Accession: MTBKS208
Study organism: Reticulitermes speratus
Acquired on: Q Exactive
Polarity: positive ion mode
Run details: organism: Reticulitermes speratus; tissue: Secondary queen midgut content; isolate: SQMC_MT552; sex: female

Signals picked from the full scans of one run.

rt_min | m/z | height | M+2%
34.68 | 771.5763 | 3.2e4 | -
34.68 | 760.3487 | 3.1e4 | -
34.68 | 304.3050 | 3.1e4 | -
34.68 | 856.5010 | 2.9e4 | -
34.68 | 270.2791 | 2.8e4 | -
34.68 | 271.2267 | 2.6e4 | -
34.68 | 251.0468 | 2.4e4 | -
34.68 | 555.8556 | 2.3e4 | -
34.71 | 850.5547 | 1.2e5 | -
34.71 | 399.7694 | 7.4e4 | -
34.71 | 919.5604 | 6.8e4 | -
34.71 | 860.5172 | 6.0e4 | -
34.71 | 862.5112 | 5.9e4 | -
34.71 | 728.6035 | 5.0e4 | -
34.71 | 752.6038 | 4.0e4 | -
34.71 | 872.5436 | 3.8e4 | -
34.71 | 441.8884 | 3.0e4 | -
34.71 | 388.8572 | 2.6e4 | -
34.71 | 227.2005 | 2.5e4 | -
34.71 | 310.8407 | 2.4e4 | -
34.71 | 378.9778 | 2.3e4 | -
34.74 | 743.6072 | 8.9e4 | -
34.74 | 882.4954 | 6.4e4 | -
34.74 | 526.4831 | 4.6e4 | -
34.74 | 761.2216 | 4.5e4 | -
34.74 | 683.5656 | 3.0e4 | -
34.74 | 409.2036 | 2.8e4 | -
34.74 | 280.9344 | 2.2e4 | -
34.78 | 730.5388 | 1.3e5 | -
34.78 | 632.5251 | 4.6e4 | -
34.78 | 323.9315 | 2.2e4 | -
34.81 | 550.2181 | 8.0e4 | -
34.81 | 670.5615 | 3.4e4 | -
34.81 | 361.9128 | 3.4e4 | -
34.81 | 294.8671 | 2.6e4 | -
34.81 | 304.1885 | 2.6e4 | -
34.81 | 345.9393 | 2.2e4 | -
34.81 | 239.1488 | 2.2e4 | -
34.85 | 420.3191 | 5.2e4 | -
34.85 | 1072.3089 | 4.1e4 | -
34.85 | 531.4411 | 4.0e4 | -
34.85 | 700.5286 | 3.0e4 | -
34.88 | 1074.3081 | 5.1e4 | -
34.88 | 741.5243 | 4.7e4 | -
34.88 | 431.2385 | 3.7e4 | -
34.91 | 605.3156 | 1.0e5 | -
34.91 | 511.8296 | 9.6e4 | -
34.91 | 306.2635 | 2.8e4 | -
34.94 | 773.6191 | 1.2e5 | -
34.94 | 317.1496 | 1.1e5 | -
34.94 | 692.5233 | 8.7e4 | -
34.94 | 682.5619 | 6.4e4 | -
34.94 | 568.5300 | 5.9e4 | -
34.94 | 807.5383 | 5.1e4 | -
34.94 | 515.1794 | 5.0e4 | -
34.94 | 379.2488 | 4.9e4 | -
34.94 | 457.2717 | 4.4e4 | -
34.94 | 343.1734 | 4.0e4 | -
34.94 | 696.5501 | 3.9e4 | -
34.94 | 350.0604 | 2.8e4 | -
34.94 | 288.1804 | 2.7e4 | -
34.94 | 305.2154 | 2.4e4 | -
34.98 | 938.5423 | 1.3e5 | -
34.98 | 882.5154 | 8.9e4 | -
34.98 | 885.5281 | 8.5e4 | -
34.98 | 906.5547 | 7.8e4 | -
34.98 | 401.2621 | 6.8e4 | -
34.98 | 954.5154 | 6.7e4 | -
34.98 | 785.5978 | 6.6e4 | -
34.98 | 490.3177 | 5.5e4 | -
34.98 | 868.5415 | 5.0e4 | -
34.98 | 230.2479 | 4.5e4 | -
34.98 | 659.2716 | 4.4e4 | -
34.98 | 282.2790 | 3.8e4 | -
34.98 | 249.2060 | 2.5e4 | -
34.98 | 337.1963 | 2.5e4 | -
35.01 | 866.5411 | 8.5e4 | -
35.01 | 430.2437 | 8.1e4 | -
35.01 | 1013.5627 | 7.2e4 | -
35.01 | 468.3045 | 6.8e4 | -
35.01 | 839.5688 | 6.4e4 | -
35.01 | 265.1381 | 6.2e4 | -
35.01 | 854.5799 | 4.3e4 | -
35.01 | 357.2357 | 4.2e4 | -
35.01 | 241.2036 | 3.7e4 | -
35.01 | 274.2739 | 3.6e4 | -
35.01 | 269.2475 | 2.9e4 | -
35.01 | 262.1652 | 2.9e4 | -
35.01 | 355.2844 | 2.2e4 | -
35.05 | 515.4448 | 1.1e5 | -
35.05 | 537.4283 | 1.1e5 | -
35.05 | 514.4385 | 9.5e4 | -
35.05 | 708.5779 | 8.4e4 | -
35.05 | 681.4712 | 6.4e4 | -
35.05 | 321.2465 | 5.5e4 | -
35.05 | 766.5591 | 4.9e4 | -
35.05 | 697.2287 | 3.6e4 | -
35.05 | 321.2058 | 3.6e4 | -
35.08 | 752.5597 | 1.3e5 | -
35.08 | 726.5439 | 1.2e5 | -
